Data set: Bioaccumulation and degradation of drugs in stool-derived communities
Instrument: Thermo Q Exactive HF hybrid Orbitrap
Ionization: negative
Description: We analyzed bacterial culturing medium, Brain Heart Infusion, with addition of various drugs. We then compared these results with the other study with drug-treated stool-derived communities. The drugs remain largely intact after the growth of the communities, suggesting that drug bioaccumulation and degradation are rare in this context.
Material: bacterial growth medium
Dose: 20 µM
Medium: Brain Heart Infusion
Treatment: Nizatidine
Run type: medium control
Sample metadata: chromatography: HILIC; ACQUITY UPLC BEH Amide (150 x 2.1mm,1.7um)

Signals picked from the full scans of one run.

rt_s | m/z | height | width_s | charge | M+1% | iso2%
33 | 253.002 | 2.3e5 | 2 | - | - | -
33 | 388.224 | 2.2e5 | 2 | - | - | -
33 | 289.156 | 1.9e5 | 8 | - | - | -
33 | 227.104 | 1.9e5 | 9 | - | - | -
33 | 203.128 | 1.8e5 | 2 | - | - | -
33 | 202.929 | 1.8e5 | 2 | - | - | -
33 | 302.140 | 1.6e5 | 5 | - | - | -
33 | 327.005 | 1.4e5 | 5 | - | - | -
33 | 238.108 | 1.5e6 | 6 | 1 | 13 | -
33 | 283.130 | 5.3e5 | 3 | - | - | -
33 | 188.897 | 3.3e5 | 3 | - | - | -
33 | 273.088 | 3.3e5 | 6 | - | - | -
33 | 358.166 | 3.3e5 | 3 | - | - | -
33 | 329.233 | 3.1e5 | 3 | - | - | -
33 | 299.198 | 2.8e5 | 2 | - | - | -
33 | 340.224 | 2.7e5 | 5 | - | - | -
33 | 292.119 | 2.5e5 | 6 | - | - | -
33 | 143.034 | 2.5e5 | 5 | - | - | -
33 | 254.103 | 2.3e5 | 5 | - | - | -
33 | 190.894 | 2.3e5 | 2 | - | - | -
33 | 182.046 | 2.2e5 | 3 | - | - | -
33 | 242.103 | 2.0e5 | 4 | - | - | -
33 | 157.067 | 2.0e5 | 2 | - | - | -
33 | 99.044 | 2.0e5 | 2 | - | - | -
33 | 223.109 | 1.8e5 | 8 | - | - | -
33 | 123.056 | 1.7e5 | 2 | - | - | -
33 | 322.177 | 1.7e5 | 7 | - | - | -
33 | 396.251 | 1.6e5 | 3 | - | - | -
33 | 290.103 | 1.5e5 | 2 | - | - | -
33 | 466.160 | 1.5e5 | 2 | - | - | -
33 | 196.097 | 1.4e5 | 8 | - | - | -
33 | 271.130 | 9.6e5 | 6 | 1 | 13 | 33
33 | 126.019 | 8.2e5 | 2 | - | - | -
33 | 173.081 | 6.9e5 | 4 | - | - | -
33 | 124.040 | 4.3e5 | 7 | - | - | -
33 | 355.128 | 3.3e5 | 3 | - | - | -
33 | 309.146 | 3.1e5 | 4 | - | - | -
33 | 143.071 | 2.9e5 | 3 | - | - | -
33 | 241.156 | 2.6e5 | 6 | - | - | -
33 | 272.000 | 2.6e5 | 4 | - | - | -
33 | 252.948 | 2.1e5 | 4 | - | - | -
33 | 339.156 | 1.8e5 | 6 | - | - | -
33 | 272.170 | 1.7e5 | 6 | - | - | -
33 | 167.931 | 1.7e5 | 3 | - | - | -
33 | 329.172 | 1.7e5 | 6 | - | - | -
33 | 139.006 | 1.6e5 | 4 | - | - | -
34 | 242.013 | 6.3e5 | 4 | - | - | -
34 | 330.135 | 5.9e5 | 2 | - | - | -
34 | 250.109 | 4.9e5 | 4 | - | - | -
34 | 71.013 | 2.5e5 | 5 | - | - | -
34 | 245.093 | 1.9e5 | 4 | - | - | -
34 | 208.061 | 1.5e5 | 7 | - | - | -
34 | 399.176 | 1.3e5 | 6 | - | - | -
34 | 95.024 | 8.8e5 | 4 | - | - | -
34 | 285.182 | 7.5e5 | 4 | 1 | 15 | -
34 | 437.291 | 2.2e5 | 3 | - | - | -
34 | 309.125 | 2.1e5 | 3 | - | - | -
34 | 188.986 | 1.5e5 | 5 | - | - | -
35 | 153.030 | 7.5e5 | 3 | - | - | -
35 | 167.034 | 7.4e5 | 4 | - | - | -
35 | 182.009 | 7.0e5 | 5 | - | - | -
35 | 216.980 | 5.6e5 | 5 | - | - | -
35 | 275.140 | 5.2e5 | 4 | - | - | -
35 | 205.073 | 4.1e5 | 4 | - | - | -
35 | 138.019 | 3.2e5 | 4 | - | - | -
35 | 321.148 | 2.3e5 | 8 | - | - | -
35 | 249.007 | 2.1e5 | 3 | - | - | -
35 | 109.040 | 1.9e5 | 4 | - | - | -
35 | 341.111 | 1.7e5 | 5 | - | - | -
35 | 315.099 | 1.7e5 | 4 | - | - | -
35 | 371.144 | 1.6e5 | 7 | - | - | -
35 | 258.098 | 1.6e5 | 7 | - | - | -
35 | 271.167 | 1.0e6 | 6 | - | - | -
35 | 228.124 | 7.9e5 | 5 | 1 | 13 | -
35 | 174.059 | 3.8e5 | 7 | - | - | -
35 | 207.051 | 3.5e5 | 5 | - | - | -
35 | 257.984 | 2.6e5 | 4 | - | - | -
35 | 143.051 | 2.6e5 | 4 | - | - | -
35 | 112.964 | 2.3e5 | 2 | - | - | -
35 | 319.166 | 1.7e5 | 9 | - | - | -
35 | 94.029 | 1.6e5 | 9 | - | - | -
35 | 305.151 | 1.4e5 | 6 | - | - | -
35 | 326.209 | 1.3e5 | 6 | - | - | -
35 | 185.042 | 4.0e5 | 4 | - | - | -
35 | 317.172 | 3.1e5 | 6 | - | - | -
35 | 199.978 | 2.2e5 | 3 | - | - | -
35 | 179.046 | 1.6e5 | 4 | - | - | -
35 | 233.049 | 1.5e5 | 4 | - | - | -
35 | 227.092 | 1.3e5 | 3 | - | - | -
36 | 130.061 | 1.4e6 | 4 | - | - | -
36 | 255.129 | 5.8e5 | 4 | - | - | -
36 | 159.066 | 5.5e5 | 3 | - | - | -
36 | 147.044 | 3.4e5 | 4 | - | - | -
36 | 451.293 | 2.4e5 | 7 | - | - | -
36 | 278.103 | 1.7e5 | 6 | - | - | -
36 | 275.039 | 1.5e5 | 3 | - | - | -
36 | 260.970 | 1.1e6 | 3 | - | - | -
36 | 229.033 | 9.6e5 | 3 | - | - | -
36 | 323.098 | 8.4e5 | 2 | - | - | -
36 | 257.114 | 7.8e5 | 5 | 1 | 14 | -
36 | 220.098 | 7.8e5 | 4 | 1 | 11 | -
36 | 228.034 | 5.4e5 | 8 | - | - | -
36 | 198.077 | 4.6e5 | 6 | - | - | -
36 | 279.108 | 4.6e5 | 2 | - | - | -
36 | 78.985 | 4.3e5 | 3 | - | - | -
36 | 244.029 | 3.6e5 | 3 | - | - | -
36 | 202.072 | 3.4e5 | 4 | - | - | -
36 | 199.072 | 3.3e5 | 3 | - | - | -
36 | 113.006 | 3.0e5 | 8 | - | - | -
36 | 301.974 | 2.9e5 | 3 | - | - | -
36 | 377.018 | 2.5e5 | 2 | - | - | -
36 | 333.028 | 2.4e5 | 3 | - | - | -
36 | 168.066 | 2.3e5 | 12 | - | - | -
36 | 123.019 | 2.3e5 | 4 | - | - | -
36 | 245.097 | 2.1e5 | 3 | - | - | -
36 | 334.151 | 1.9e5 | 3 | - | - | -
36 | 184.043 | 1.9e5 | 6 | - | - | -
36 | 245.007 | 1.9e5 | 2 | - | - | -
36 | 345.081 | 1.9e5 | 2 | - | - | -
36 | 180.030 | 1.9e5 | 9 | - | - | -
36 | 290.161 | 1.9e5 | 2 | - | - | -
36 | 289.974 | 1.8e5 | 2 | - | - | -
36 | 71.049 | 1.8e5 | 4 | - | - | -
36 | 250.941 | 1.6e5 | 2 | - | - | -
36 | 301.091 | 1.6e5 | 2 | - | - | -
36 | 124.991 | 1.5e5 | 5 | - | - | -
36 | 140.071 | 1.5e5 | 11 | - | - | -
36 | 249.153 | 1.4e5 | 5 | - | - | -
36 | 319.002 | 1.4e5 | 4 | - | - | -
37 | 173.101 | 1.4e6 | 5 | 1 | 6 | 13
37 | 305.114 | 1.2e6 | 6 | 1 | 21 | -
37 | 186.023 | 1.2e6 | 5 | 1 | 7 | -
37 | 142.033 | 1.1e6 | 5 | - | - | -
37 | 171.027 | 4.0e5 | 4 | - | - | -
37 | 295.086 | 3.9e5 | 3 | - | - | -
37 | 383.202 | 3.4e5 | 7 | - | - | -
37 | 108.045 | 2.9e5 | 5 | - | - | -
37 | 274.093 | 2.6e5 | 5 | - | - | -
37 | 128.071 | 2.6e5 | 6 | - | - | -
37 | 241.029 | 2.1e5 | 5 | - | - | -
37 | 421.162 | 2.0e5 | 3 | - | - | -
37 | 184.007 | 1.8e5 | 10 | - | - | -
37 | 224.056 | 1.4e5 | 6 | - | - | -
37 | 257.151 | 1.1e6 | 7 | 1 | 12 | -
37 | 272.093 | 3.2e5 | 11 | - | - | -
37 | 204.070 | 2.7e5 | 4 | - | - | -
37 | 283.166 | 2.4e5 | 8 | - | - | -
37 | 216.124 | 1.8e5 | 8 | - | - | -
37 | 111.957 | 1.3e5 | 7 | - | - | -
38 | 202.964 | 5.0e5 | 3 | - | - | -
38 | 180.981 | 4.9e5 | 6 | - | - | -
38 | 117.018 | 4.1e5 | 23 | - | - | -
38 | 303.156 | 4.1e5 | 6 | - | - | -
38 | 206.997 | 3.1e5 | 5 | - | - | -
38 | 262.109 | 2.7e5 | 8 | - | - | -
38 | 185.962 | 2.7e5 | 2 | - | - | -
38 | 212.038 | 2.1e5 | 6 | - | - | -
38 | 125.024 | 3.9e5 | 5 | - | - | -
38 | 240.085 | 2.3e5 | 4 | - | - | -
38 | 293.097 | 2.2e5 | 6 | - | - | -
38 | 286.091 | 2.1e5 | 5 | - | - | -
38 | 257.076 | 2.0e5 | 3 | - | - | -
38 | 112.971 | 1.5e5 | 8 | - | - | -
38 | 345.203 | 1.4e5 | 3 | - | - | -
39 | 139.051 | 9.1e5 | 4 | 1 | 7 | -
39 | 144.045 | 7.9e5 | 5 | - | - | -
39 | 112.953 | 7.7e5 | 7 | - | - | -
39 | 288.109 | 3.0e5 | 3 | - | - | -
39 | 445.194 | 1.9e5 | 3 | - | - | -
39 | 318.028 | 1.7e5 | 4 | - | - | -
39 | 189.858 | 1.1e6 | 8 | - | - | -
39 | 334.162 | 5.0e5 | 4 | 1 | 17 | -
39 | 349.137 | 2.6e5 | 3 | - | - | -
39 | 366.152 | 3.9e5 | 6 | 1 | 20 | -
39 | 235.093 | 3.9e5 | 3 | - | - | -
39 | 411.131 | 3.6e5 | 7 | - | - | -
39 | 178.965 | 3.0e5 | 3 | - | - | -
39 | 352.009 | 2.8e5 | 3 | - | - | -
39 | 208.856 | 2.0e5 | 7 | - | - | -
39 | 394.141 | 1.9e5 | 3 | - | - | -
40 | 320.146 | 1.5e6 | 4 | - | - | -
40 | 263.850 | 3.4e5 | 5 | - | - | -
40 | 191.855 | 2.0e5 | 6 | - | - | -
40 | 110.935 | 1.7e5 | 7 | - | - | -
40 | 334.126 | 1.7e5 | 5 | - | - | -
40 | 139.039 | 1.5e5 | 7 | - | - | -
40 | 131.034 | 1.3e6 | 3 | - | - | -
40 | 212.884 | 5.3e5 | 5 | - | - | -
40 | 224.909 | 5.2e5 | 5 | - | - | -
40 | 170.884 | 2.8e5 | 6 | - | - | -
40 | 141.867 | 2.2e5 | 6 | - | - | -
40 | 129.975 | 1.6e5 | 6 | - | - | -
40 | 322.105 | 1.4e5 | 4 | - | - | -
40 | 188.093 | 1.4e5 | 3 | - | - | -
41 | 145.050 | 9.7e5 | 3 | - | - | -
41 | 306.131 | 4.5e5 | 6 | - | - | -
41 | 195.953 | 3.0e5 | 5 | - | - | -
41 | 110.953 | 1.4e5 | 7 | - | - | -
41 | 248.922 | 1.0e6 | 7 | - | - | -
41 | 195.935 | 5.5e5 | 5 | - | - | -
41 | 207.918 | 4.9e5 | 5 | - | - | -
41 | 186.897 | 2.8e5 | 5 | - | - | -
41 | 121.076 | 2.6e5 | 3 | - | - | -
41 | 141.055 | 2.3e5 | 3 | - | - | -
41 | 292.896 | 2.1e5 | 4 | - | - | -
41 | 364.173 | 1.8e5 | 5 | - | - | -
41 | 163.928 | 1.5e5 | 5 | - | - | -
41 | 210.854 | 1.4e5 | 8 | - | - | -
41 | 195.906 | 1.6e6 | 5 | - | - | -
41 | 239.904 | 1.2e6 | 5 | - | - | -
41 | 168.886 | 8.9e5 | 5 | - | - | -
41 | 290.869 | 6.9e5 | 5 | - | - | -
41 | 245.895 | 4.3e5 | 5 | - | - | -
41 | 122.893 | 2.9e5 | 5 | - | - | -
41 | 103.919 | 2.8e5 | 5 | - | - | -
41 | 255.822 | 1.8e5 | 8 | - | - | -
41 | 308.966 | 1.8e5 | 5 | - | - | -
41 | 149.912 | 1.7e5 | 4 | - | - | -
41 | 257.819 | 1.7e5 | 7 | - | - | -
41 | 204.932 | 1.4e5 | 5 | - | - | -
41 | 110.979 | 1.4e5 | 4 | - | - | -
42 | 124.040 | 1.2e6 | 6 | - | - | -
42 | 114.055 | 1.0e6 | 9 | - | - | -
42 | 264.088 | 5.7e5 | 5 | 1 | 14 | -
42 | 102.985 | 5.1e5 | 5 | - | - | -
42 | 232.028 | 3.3e5 | 7 | - | - | -
42 | 162.939 | 2.3e5 | 5 | - | - | -
42 | 60.475 | 1.5e5 | 5 | - | - | -
42 | 376.192 | 1.4e5 | 5 | - | - | -
42 | 230.103 | 1.5e6 | 5 | 1 | 11 | -
42 | 149.027 | 9.1e5 | 6 | - | - | -
42 | 320.110 | 4.7e5 | 6 | - | - | -
42 | 153.019 | 3.6e5 | 3 | - | - | -
42 | 349.116 | 3.0e5 | 5 | 1 | 25 | -
42 | 240.902 | 2.6e5 | 5 | - | - | -
42 | 213.916 | 2.5e5 | 5 | - | - | -
42 | 351.918 | 1.8e5 | 5 | - | - | -
42 | 362.157 | 1.7e5 | 5 | - | - | -
42 | 167.931 | 1.7e5 | 6 | - | - | -
42 | 272.076 | 1.6e5 | 3 | - | - | -
42 | 140.017 | 1.5e5 | 4 | - | - | -
42 | 364.136 | 1.4e5 | 5 | - | - | -
42 | 60.474 | 1.4e5 | 5 | - | - | -
43 | 239.067 | 1.3e6 | 2 | 1 | 9 | -
43 | 337.993 | 4.1e5 | 4 | - | - | -
43 | 221.078 | 4.0e5 | 4 | - | - | -
43 | 388.136 | 3.1e5 | 5 | - | - | -
43 | 269.078 | 3.0e5 | 5 | - | - | -
43 | 404.105 | 1.9e5 | 8 | - | - | -
43 | 368.147 | 1.6e5 | 6 | - | - | -
43 | 265.104 | 8.3e5 | 5 | 1 | 11 | -
43 | 168.041 | 4.9e5 | 3 | - | - | -
43 | 113.006 | 2.2e5 | 4 | - | - | -
43 | 63.992 | 1.5e5 | 6 | - | - | -
43 | 417.199 | 1.3e5 | 5 | - | - | -
44 | 375.189 | 7.4e5 | 6 | - | - | -
44 | 190.050 | 5.8e5 | 8 | - | - | -
44 | 405.199 | 2.8e5 | 5 | - | - | -
44 | 126.055 | 2.2e5 | 5 | - | - | -
44 | 255.062 | 2.1e5 | 3 | - | - | -
44 | 172.007 | 2.1e5 | 9 | - | - | -
44 | 290.009 | 2.0e5 | 4 | - | - | -
44 | 171.946 | 2.0e5 | 3 | - | - | -
44 | 243.060 | 1.7e5 | 5 | - | - | -
44 | 207.062 | 1.7e5 | 2 | - | - | -
44 | 174.001 | 1.7e5 | 2 | - | - | -
44 | 385.993 | 1.5e5 | 5 | - | - | -
44 | 349.903 | 1.5e5 | 2 | - | - | -
44 | 343.126 | 1.5e5 | 3 | - | - | -
44 | 253.047 | 1.3e5 | 5 | - | - | -
44 | 187.042 | 1.3e6 | 2 | - | - | -
44 | 188.949 | 9.4e5 | 3 | - | - | -
44 | 128.017 | 7.7e5 | 4 | - | - | -
44 | 157.011 | 5.6e5 | 3 | - | - | -
44 | 186.045 | 3.9e5 | 2 | - | - | -
44 | 111.008 | 2.3e5 | 10 | - | - | -
44 | 102.055 | 2.2e5 | 3 | - | - | -
44 | 232.975 | 1.9e5 | 2 | - | - | -
44 | 352.119 | 1.9e5 | 3 | - | - | -
44 | 100.076 | 1.5e5 | 2 | - | - | -
44 | 175.061 | 6.3e5 | 8 | - | - | -
44 | 209.066 | 4.4e5 | 3 | - | - | -
44 | 292.115 | 4.1e5 | 2 | - | - | -
44 | 320.074 | 3.5e5 | 4 | - | - | -
44 | 256.065 | 2.2e5 | 5 | - | - | -
44 | 144.959 | 1.8e5 | 2 | - | - | -
44 | 305.216 | 1.6e5 | 4 | - | - | -
44 | 368.219 | 1.3e5 | 14 | - | - | -
45 | 193.090 | 1.3e6 | 5 | 1 | 12 | -
45 | 218.013 | 1.1e6 | 3 | - | - | -
45 | 216.056 | 5.9e5 | 3 | - | - | -
45 | 112.040 | 2.6e5 | 3 | - | - | -
45 | 227.140 | 2.5e5 | 11 | - | - | -
45 | 170.045 | 2.5e5 | 8 | - | - | -
45 | 280.130 | 2.0e5 | 3 | - | - | -
45 | 197.093 | 1.6e5 | 11 | - | - | -
45 | 176.038 | 1.4e5 | 2 | - | - | -
45 | 83.013 | 1.3e5 | 3 | - | - | -
45 | 306.095 | 1.3e5 | 5 | - | - | -
45 | 68.995 | 1.5e6 | 7 | - | - | -
45 | 94.994 | 1.2e6 | 5 | - | - | -
45 | 87.008 | 6.0e5 | 7 | - | - | -
45 | 125.035 | 5.7e5 | 5 | - | - | -
45 | 175.097 | 5.3e5 | 3 | - | - | -
45 | 184.097 | 4.3e5 | 3 | - | - | -
45 | 268.060 | 3.1e5 | 3 | - | - | -
45 | 286.120 | 2.9e5 | 4 | - | - | -
45 | 159.007 | 2.7e5 | 9 | - | - | -
45 | 152.035 | 2.4e5 | 7 | - | - | -
45 | 179.001 | 2.4e5 | 7 | - | - | -
45 | 190.017 | 2.2e5 | 7 | - | - | -
45 | 231.068 | 1.7e5 | 3 | - | - | -
45 | 233.028 | 1.6e5 | 3 | - | - | -
45 | 254.013 | 1.5e5 | 3 | - | - | -
45 | 99.008 | 1.5e5 | 5 | - | - | -
45 | 242.093 | 1.4e5 | 6 | - | - | -
45 | 343.924 | 1.3e5 | 4 | - | - | -
45 | 353.024 | 1.3e5 | 12 | - | - | -
46 | 119.034 | 1.5e6 | 4 | - | - | -
46 | 250.072 | 8.8e5 | 4 | 1 | 9 | -
46 | 183.128 | 8.2e5 | 2 | - | - | -
46 | 246.067 | 6.7e5 | 3 | - | - | -
46 | 527.252 | 5.7e5 | 4 | 1 | 26 | -
46 | 71.013 | 5.4e5 | 4 | - | - | -
46 | 243.099 | 4.7e5 | 8 | - | - | -
46 | 155.011 | 3.5e5 | 3 | - | - | -
46 | 342.172 | 3.3e5 | 3 | - | - | -
46 | 277.184 | 3.2e5 | 5 | - | - | -
46 | 332.126 | 3.1e5 | 6 | - | - | -
46 | 249.098 | 2.4e5 | 3 | - | - | -
46 | 291.200 | 2.4e5 | 5 | - | - | -
46 | 233.084 | 2.0e5 | 2 | - | - | -
46 | 205.029 | 1.7e5 | 6 | - | - | -
46 | 91.054 | 1.7e5 | 4 | - | - | -
46 | 274.986 | 1.4e5 | 2 | - | - | -
46 | 157.008 | 1.4e5 | 3 | - | - | -
46 | 295.130 | 1.3e5 | 6 | - | - | -
46 | 163.039 | 1.5e6 | 5 | 1 | 11 | -
46 | 303.125 | 3.6e5 | 3 | - | - | -
46 | 208.061 | 3.5e5 | 7 | - | - | -
46 | 386.198 | 2.2e5 | 3 | - | - | -
46 | 371.183 | 1.6e5 | 4 | - | - | -
46 | 111.019 | 1.3e6 | 2 | - | - | -
46 | 245.093 | 5.8e5 | 4 | - | - | -
46 | 147.026 | 3.0e5 | 4 | - | - | -
46 | 199.109 | 1.5e5 | 5 | - | - | -
46 | 260.093 | 1.3e5 | 5 | - | - | -
47 | 250.109 | 1.0e6 | 4 | 1 | 16 | -
47 | 290.034 | 3.8e5 | 6 | - | - | -
47 | 138.055 | 3.3e5 | 13 | - | - | -
47 | 303.084 | 2.8e5 | 8 | - | - | -
47 | 269.151 | 2.7e5 | 8 | - | - | -
47 | 289.141 | 2.2e5 | 4 | - | - | -
47 | 145.031 | 2.1e5 | 3 | - | - | -
47 | 184.079 | 2.0e5 | 7 | - | - | -
47 | 293.055 | 1.6e5 | 6 | - | - | -
47 | 87.044 | 9.2e5 | 2 | - | - | -
47 | 216.930 | 4.9e5 | 2 | - | - | -
47 | 411.103 | 3.5e5 | 4 | - | - | -
47 | 173.056 | 3.3e5 | 2 | - | - | -
47 | 230.960 | 2.1e5 | 2 | - | - | -
47 | 345.135 | 1.7e5 | 5 | - | - | -
47 | 348.170 | 1.3e5 | 4 | - | - | -
48 | 253.002 | 1.5e6 | 3 | 1 | 9 | -
48 | 237.041 | 2.6e5 | 3 | - | - | -
48 | 245.049 | 1.6e5 | 3 | - | - | -
48 | 221.012 | 1.4e5 | 8 | - | - | -
48 | 259.130 | 1.4e5 | 5 | - | - | -
48 | 111.040 | 1.6e6 | 2 | - | - | -
48 | 110.997 | 8.0e5 | 2 | - | - | -
48 | 153.041 | 7.3e5 | 3 | - | - | -
48 | 201.088 | 7.2e5 | 4 | - | - | -
48 | 329.013 | 7.0e5 | 5 | - | - | -
48 | 251.070 | 6.5e5 | 6 | - | - | -
48 | 232.119 | 6.5e5 | 3 | - | - | -
48 | 325.141 | 3.8e5 | 5 | - | - | -
48 | 317.126 | 2.9e5 | 3 | - | - | -
48 | 358.168 | 2.8e5 | 3 | - | - | -
48 | 195.077 | 2.8e5 | 3 | - | - | -
48 | 169.017 | 2.8e5 | 3 | - | - | -
48 | 229.083 | 2.6e5 | 5 | - | - | -
48 | 394.198 | 2.6e5 | 3 | - | - | -
48 | 214.072 | 2.5e5 | 5 | - | - | -
48 | 132.867 | 2.4e5 | 6 | - | - | -
48 | 240.088 | 2.1e5 | 3 | - | - | -
48 | 311.125 | 1.8e5 | 7 | - | - | -
48 | 315.156 | 1.8e5 | 7 | - | - | -
48 | 272.114 | 1.7e5 | 8 | - | - | -
48 | 213.022 | 1.6e5 | 5 | - | - | -
48 | 345.921 | 1.6e5 | 4 | - | - | -
48 | 217.091 | 1.5e5 | 7 | - | - | -
48 | 285.182 | 1.4e5 | 3 | - | - | -
49 | 84.950 | 1.2e6 | 7 | - | - | -
49 | 301.141 | 1.1e6 | 5 | 1 | 19 | -
49 | 376.157 | 1.0e6 | 4 | 1 | 25 | -
49 | 389.154 | 7.7e5 | 4 | 1 | 25 | -
49 | 255.135 | 7.3e5 | 5 | - | - | -
49 | 113.023 | 6.8e5 | 5 | - | - | -
49 | 197.056 | 4.4e5 | 3 | - | - | -
49 | 362.141 | 4.3e5 | 3 | 1 | 35 | -
